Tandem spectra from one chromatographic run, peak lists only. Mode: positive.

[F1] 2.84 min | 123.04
105.034:100 117.966:3

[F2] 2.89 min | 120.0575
102.092:3 103.054:2 114.971:14 118.074:2 120.057:100

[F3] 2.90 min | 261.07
116.966:15 139.982:18 149.023:2 197.028:3 215.039:36 238.055:100

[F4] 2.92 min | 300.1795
101.060:9 107.049:24 108.053:10 137.096:15 183.102:18 205.122:27 223.133:74 247.133:52 265.143:100 283.154:12

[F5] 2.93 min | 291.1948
107.086:72 109.101:62 119.086:82 123.080:81 125.096:72 127.112:100 133.101:64 135.080:56 147.117:74 149.096:81

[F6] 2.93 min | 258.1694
104.071:12 107.049:100 109.101:10 119.086:9 137.096:16 155.106:58 158.996:5 222.149:5 240.160:5 247.064:29

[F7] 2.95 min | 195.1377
107.086:51 119.086:67 133.101:30 135.080:28 135.117:100 137.096:63 149.132:27 159.117:51 177.127:59 195.138:55

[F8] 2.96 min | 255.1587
121.029:20 123.081:14 133.101:8 141.091:25 149.060:17 151.075:12 151.112:7 169.086:100 179.070:11 209.153:15

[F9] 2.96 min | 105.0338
103.055:10 105.034:100

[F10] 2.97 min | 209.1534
107.086:33 109.065:29 109.101:77 111.081:45 133.101:72 151.112:50 153.091:100 173.132:40 191.143:33 209.153:30

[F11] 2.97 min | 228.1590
108.081:1 114.055:13 123.081:5 150.128:4 164.115:2 167.130:2 192.138:4 200.164:2 210.149:36 228.159:100

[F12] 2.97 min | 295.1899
107.086:47 109.065:30 121.101:32 135.080:52 149.132:47 153.091:100 193.122:47 209.117:45 249.023:43 295.187:54

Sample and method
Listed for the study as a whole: Homo sapiens, Felis catus
Mass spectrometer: qExactive
Preparation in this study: Swabs extracted 2 h in 70% methanol, dried, redissolved in methanol; Vanquish UHPLC C18 Kinetex column, water/acetonitrile with 0.1% formic acid gradient, QExactive positive mode data-dependent MS/MS.
Method: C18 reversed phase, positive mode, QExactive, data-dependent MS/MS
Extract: 70% methanol swab extract
Title: Fermentation Festival Samples GNPS
